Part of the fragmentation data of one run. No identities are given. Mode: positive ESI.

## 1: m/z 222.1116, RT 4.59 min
strong (>30%): 179.0600
medium (5-30%): 60.0107 75.0186 99.0210 102.0346 107.0487 120.0523 121.0257 129.0405 136.0733 146.0569 147.0508 152.0501 153.0465 155.0641 170.0575 193.0774 207.0550

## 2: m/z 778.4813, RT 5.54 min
strong (>30%): 260.1641
medium (5-30%): 205.0864 223.0992 261.1676 262.1686 266.9174 304.1300 314.6899 332.0114 360.1677 384.8582 426.1738 465.0444 496.9898 519.3131 520.3262 532.8926 548.9960

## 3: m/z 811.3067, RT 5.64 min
strong (>30%): 425.1356
medium (5-30%): 217.0509 244.9873 329.9681 341.2318 365.7504 367.2414 387.1863 417.0837 426.1374 427.1278 427.2088 455.1521 469.3243 529.1274 555.2182 581.0740 697.0258

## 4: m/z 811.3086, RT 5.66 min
strong (>30%): 425.1343
medium (5-30%): 141.0785 164.9321 259.1793 291.7907 313.7769 367.2379 409.1706 416.9775 420.9366 425.2247 426.1356 426.2182 427.1297 453.1602 454.7995 525.0737 595.9942

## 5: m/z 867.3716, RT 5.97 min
strong (>30%): 453.1664
medium (5-30%): 437.1879 454.1677 455.1780
weak (<5%): 136.0776 142.9357 179.1743 184.9006 367.0016 394.9339 419.4939 423.0968 438.1976 452.1873 554.8799 601.0763 603.5157 779.0105

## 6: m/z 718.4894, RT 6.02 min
strong (>30%): 304.2841 437.1957
medium (5-30%): 156.0039 157.1556 232.9634 233.0817 301.9503 305.2885 306.2915 332.1931 424.1373 438.1953 567.3651 575.5123 577.5193 578.5118 645.0255 662.6127

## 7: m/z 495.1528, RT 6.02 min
strong (>30%): 437.1937
medium (5-30%): 80.9568 95.0828 130.0519 137.1306 161.0144 246.0466 255.0584 257.1581 277.0943 284.1843 326.2201 365.1086 379.2364 437.2454 437.3188 438.2000 439.1956

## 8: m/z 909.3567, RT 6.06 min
strong (>30%): 437.1935 438.1997
medium (5-30%): 352.2925 402.7875 437.2678 439.2027 439.7869 489.1829 492.1384 495.1589 495.2145 496.1360 496.1838 497.1544 499.1611 649.5310 663.1033 884.2242

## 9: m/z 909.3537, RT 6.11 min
strong (>30%): 437.1923 438.1948
medium (5-30%): 439.1975 495.1502 496.1455 497.1502 499.1655
weak (<5%): 135.0823 219.9596 277.0868 415.2336 437.2540 438.2558 446.1666 490.1321 491.1336 495.2224 500.1569

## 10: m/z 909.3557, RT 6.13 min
strong (>30%): 437.1949
medium (5-30%): 438.1943 439.1979 471.1679 495.1524 496.1497 497.1426 499.1606 500.1617
weak (<5%): 184.0707 270.2892 283.7212 340.2624 415.2075 436.3743 491.1288 492.1403 495.2021

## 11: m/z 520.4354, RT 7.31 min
strong (>30%): 184.0723 242.2843
medium (5-30%): 98.9823 104.1092 136.9255 153.0505 182.1028 192.9528 199.0392 206.0983 216.9189 227.1406 241.9998 243.2892 244.2874 301.9635 347.2211 485.3586

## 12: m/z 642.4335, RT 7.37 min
strong (>30%): 133.0841 301.1404 364.2816 365.2893
medium (5-30%): 206.1181 221.1377 264.2735 298.1445 302.1464 302.1776 366.2948 369.2789 415.2521 436.2374 459.2769 465.2346 526.2886 640.4105

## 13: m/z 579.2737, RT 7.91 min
strong (>30%): 579.2756
medium (5-30%): 98.9852 111.0445 119.0826 180.0990 194.1198 195.0016 202.0769 209.1316 270.2730 278.1304 357.8586 375.0237 399.1988 437.2221 465.2756 561.2551 576.4181

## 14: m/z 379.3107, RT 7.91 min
strong (>30%): 182.0838 379.3080
medium (5-30%): 97.0642 106.0696 136.1195 151.1015 158.1312 161.1301 171.0178 176.0614 184.0718 185.0629 209.1086 232.0686 264.2671 280.8056 318.1977 336.1862

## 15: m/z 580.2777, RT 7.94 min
strong (>30%): 109.1027 137.0837 196.0718 306.0847 395.3489 561.2670 577.5264 580.2788
medium (5-30%): 121.0889 138.0583 197.1003 226.0931 334.0899 357.2420 426.7564 497.2376 561.3659 576.3961

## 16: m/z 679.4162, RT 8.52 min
strong (>30%): 679.4155
medium (5-30%): 177.1103 184.0720 193.1268 229.1374 323.1845 324.1827 325.1852 327.3010 459.2152 536.4941 552.3267 607.3792 608.3951 663.4398 663.4778
weak (<5%): 473.2381 677.4169

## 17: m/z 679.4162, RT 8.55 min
strong (>30%): 679.4131
medium (5-30%): 137.1326 184.0713 264.2723 304.2582 309.1671 321.2406 324.1897 331.8447 379.2774 416.1825 495.2582 496.2767 519.5178 529.3116 551.3256 607.3906 608.3970

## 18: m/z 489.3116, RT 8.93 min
strong (>30%): 489.3114
medium (5-30%): 113.1282 118.0869 124.1200 140.0699 176.9966 177.1077 184.0730 191.1402 202.0375 210.1826 240.1111 251.0536 331.0233 364.2919 381.1934 443.3292 487.3318

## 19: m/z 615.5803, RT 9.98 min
strong (>30%): 615.5793
medium (5-30%): 115.0733 153.0899 189.0899 193.1021 205.8815 217.1767 235.0827 304.9175 338.3404 382.2148 432.3560 439.3504 494.3211 534.0359 534.4173 570.3892 613.3824

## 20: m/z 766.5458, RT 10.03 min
strong (>30%): 184.0724 185.0764
medium (5-30%): 81.0657 117.0950 119.0847 120.9642 146.9795 195.0018 279.2419 577.5159 578.5205 623.5078 624.4995 625.5147 627.5309 628.5380 725.5038 763.5891

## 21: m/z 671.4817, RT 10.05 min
strong (>30%): 671.4807
medium (5-30%): 86.0995 135.1192 139.1207 181.1220 226.9576 277.2191 312.2362 312.3029 313.3366 333.2036 336.2186 357.0651 368.2669 487.4229 655.0078 668.6573 669.9070

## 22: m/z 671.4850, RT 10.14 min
strong (>30%): 671.4832
medium (5-30%): 87.0427 109.0963 123.0809 133.1024 177.0907 183.1017 250.1411 261.2407 265.0783 292.2954 294.1338 302.2841 335.2125 369.3469 371.1983 475.2846 669.6372

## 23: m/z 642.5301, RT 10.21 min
strong (>30%): 109.1069 161.1351 171.0991 227.1291 351.2472 412.3465 483.3571
medium (5-30%): 87.0429 115.0943 123.1135 157.0929 179.1398 264.2703 491.4018 493.4016 495.2580 589.4824 591.4983

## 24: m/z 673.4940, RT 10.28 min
strong (>30%): 671.4830 673.5009
medium (5-30%): 87.0441 99.0805 115.0749 157.1234 175.1307 203.1288 213.1393 215.1596 233.1741 260.1916 278.2131 336.2139 371.2488 569.1880 641.5296 643.4293

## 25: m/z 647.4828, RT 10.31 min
strong (>30%): 264.2687 632.6312 644.5962 645.4612 647.4828
medium (5-30%): 97.0974 177.1126 179.0819 265.2769 282.2802 313.2737 333.2034 335.2263 372.3255 430.2536 643.4537 644.4566 644.5287

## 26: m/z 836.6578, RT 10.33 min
strong (>30%): 184.0724 836.6541
medium (5-30%): 86.0940 87.0429 101.0588 117.0908 131.0328 136.0870 146.9776 184.1149 208.0004 264.2648 599.5124 653.6151 780.5312 780.5744 782.5698 832.6852

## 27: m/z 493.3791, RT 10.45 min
strong (>30%): 405.3279 406.3294 433.3200 452.3375
medium (5-30%): 91.0536 244.7977 253.0443 253.0905 284.2780 309.1051 320.0664 336.8105 365.1714 366.1680 382.3678 434.3256 451.3350 493.3738

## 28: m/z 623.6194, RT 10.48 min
strong (>30%): 264.2677
medium (5-30%): 90.9742 149.1292 182.1008 185.8867 187.1682 187.2335 200.1184 201.1970 243.1587 252.2674 253.2745 261.1396 265.2657 266.2932 282.2821 299.0974 621.4360

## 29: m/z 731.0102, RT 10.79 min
strong (>30%): 157.1225 184.0742
medium (5-30%): 99.0882 161.1199 177.1131 203.1297 215.1586 215.1977 233.2086 236.1718 367.2493 389.2918 395.2659 437.3799 475.2812 592.5449 615.4847 728.5591

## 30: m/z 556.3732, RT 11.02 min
strong (>30%): 89.0540 117.0569 132.1006 157.1260 161.9924 167.1129 195.1163 221.1061 269.2652 284.2686 303.1923 311.3051 313.1844 370.3510 422.2978 458.3952 554.3677 554.5684

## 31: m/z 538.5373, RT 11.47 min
strong (>30%): 149.0447 262.2521 281.0479 281.2968 282.2778 283.2842 299.0583 300.0582
medium (5-30%): 137.0091 147.0685 225.0442 263.2583 282.0525 299.3033 341.0187 344.9757 359.0317 417.0360

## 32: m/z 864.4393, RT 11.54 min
strong (>30%): 119.0840 427.2482 428.2538 864.4386
medium (5-30%): 87.0448 133.0683 256.1290 262.9407 377.2639 414.2235 415.2078 429.2515 430.2548 575.2980 576.3074 725.5490 726.5600 862.5572

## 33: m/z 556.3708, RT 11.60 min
strong (>30%): 73.0277 87.0421 110.0705 203.1301 218.9211 311.2815 327.2055 371.2334 424.2717 429.2943 443.2997 466.5117 469.4317 475.1820 509.4061 536.5010 553.8463 554.5593

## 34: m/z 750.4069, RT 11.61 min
strong (>30%): 320.1462 709.3790 710.3864 711.3783
medium (5-30%): 87.0467 117.0909 171.9576 184.0705 185.0874 196.8633 205.1120 285.2370 311.2890 321.1490 633.5026 709.5074 712.3853 746.7007

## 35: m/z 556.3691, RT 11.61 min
strong (>30%): 83.0829 85.1046 87.0430 110.0705 135.1194 139.1420 141.1282 153.1292 220.2106 233.0236 280.2730 289.2091 299.3095 314.7145 315.2155 323.3462 536.5378 554.5736

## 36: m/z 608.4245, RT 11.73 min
strong (>30%): 608.4196
medium (5-30%): 133.0851 169.1546 183.1325 261.1689 264.2557 280.2611 281.3043 283.2677 291.8672 299.3124 310.3112 327.3398 362.4443 371.2290 416.0306 533.3176 566.2799

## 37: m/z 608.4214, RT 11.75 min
strong (>30%): 608.4247
medium (5-30%): 282.2817 313.2748
weak (<5%): 91.0538 177.1261 208.9571 217.9075 220.2201 250.2621 281.2932 283.1702 345.2249 384.9648 394.0275 573.3431 592.5074 605.4052 605.5810

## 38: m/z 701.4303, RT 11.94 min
strong (>30%): 184.0732 645.3659 646.3670
medium (5-30%): 117.0929 150.0988 193.0991 201.0072 226.9488 228.1477 364.1813 405.2803 512.2651 513.2662 529.4832 568.3250 624.3817 632.4883 647.3755

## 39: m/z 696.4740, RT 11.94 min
strong (>30%): 511.2617 567.3209 623.3866 624.3903
medium (5-30%): 81.0335 131.0351 147.0794 147.1156 157.1239 363.1812 455.1964 475.2988 512.2616 568.3274 569.3290 625.3889 655.0031 694.6239

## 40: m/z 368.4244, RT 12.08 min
strong (>30%): 368.4240
medium (5-30%): 47.0759 65.9116 81.0695 88.0715 91.0533 107.0792 119.0802 124.0932 133.1029 136.1193 147.9050 161.1374 175.1471 233.1142 309.1700 324.3291 346.9984

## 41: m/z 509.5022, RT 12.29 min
strong (>30%): 254.2471 281.2933 282.2777 283.2798
medium (5-30%): 134.0882 191.0792 195.1179 253.2649 255.2509 256.2585 271.2693 283.1820 299.3132 310.3075 310.3630 311.1655 458.2861 469.3788

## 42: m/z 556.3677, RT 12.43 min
strong (>30%): 87.0421 89.0596 106.9665 133.1282 158.9676 173.0965 200.9571 207.1189 226.9541 320.1804 327.2123 392.2257 417.1938 521.5145 541.1721 554.4307 554.5671 554.8630

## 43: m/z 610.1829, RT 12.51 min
strong (>30%): 221.0851 355.0698
medium (5-30%): 121.1019 149.0443 151.0402 222.0823 239.0948 281.0496 282.2735 285.0096 287.0080 299.0580 310.3105 341.0105 356.0663 357.0662 402.9860 418.9945

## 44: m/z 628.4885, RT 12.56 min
strong (>30%): 560.5034 561.5035
medium (5-30%): 135.1150 163.0742 176.0671 214.1583 242.2817 245.2240 280.1902 313.2730 319.7712 337.2796 337.3214 355.2841 375.3055 388.2435 398.9629 562.4990

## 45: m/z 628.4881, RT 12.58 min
strong (>30%): 560.4997
medium (5-30%): 87.0403 123.1164 143.9405 148.9247 161.1376 172.1374 203.8611 211.2008 230.1525 253.2133 285.9356 313.3040 353.2890 356.2883 561.5028 562.5135 563.5253

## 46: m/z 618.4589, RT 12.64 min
strong (>30%): 560.4965 561.5037
medium (5-30%): 80.9438 82.9449 172.1135 215.1651 227.1370 259.2459 277.1690 284.2699 324.9020 433.5209 458.9795 491.3096 615.4857 616.5847 616.6538 616.8562

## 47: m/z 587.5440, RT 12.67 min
strong (>30%): 587.5424
medium (5-30%): 111.0797 173.0902 236.2383 237.1068 265.2738 279.2146 281.2712 282.2990 287.2033 309.2953 359.1295 475.2624 519.2440 539.5422 584.4738 584.6160 585.6024

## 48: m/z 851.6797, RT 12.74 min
strong (>30%): 101.0730 106.9685 355.0797 374.1703 383.3354 445.1271 577.4573 599.5047 667.4827 721.4846 723.4993 782.5519 783.5681 808.0129 851.6827
medium (5-30%): 129.0495 395.2313 651.8896

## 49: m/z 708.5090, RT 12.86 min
strong (>30%): 495.2623 551.3266 552.3336 607.3864 608.3966 663.4510 664.4559 665.4624
medium (5-30%): 184.0778 495.1609 496.2710 511.5691 552.3807 553.3331 591.4938 609.4034 705.4342 705.5129

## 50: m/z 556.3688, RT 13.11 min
strong (>30%): 106.0881 117.0909 133.8606 177.1076 188.1015 190.0204 199.2048 242.2968 270.2445 273.2027 295.1419 309.1950 327.3442 360.2318 360.7564 371.2310 546.5579 553.3082

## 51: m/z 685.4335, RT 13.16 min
strong (>30%): 685.4317
medium (5-30%): 87.0427 89.0584 115.0729 177.1166 206.8889 226.9460 283.0445 292.2860 318.3493 495.2590 496.2758 497.2750 552.3290 553.3482 617.5206 618.5157 665.4550

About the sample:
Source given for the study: Homo sapiens
Mass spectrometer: maXis
Preparation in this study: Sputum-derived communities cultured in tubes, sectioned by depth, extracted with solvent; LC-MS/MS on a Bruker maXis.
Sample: material: sputum culture section
Title: 3D WinCF Tubes
Keywords: cystic fibrosis
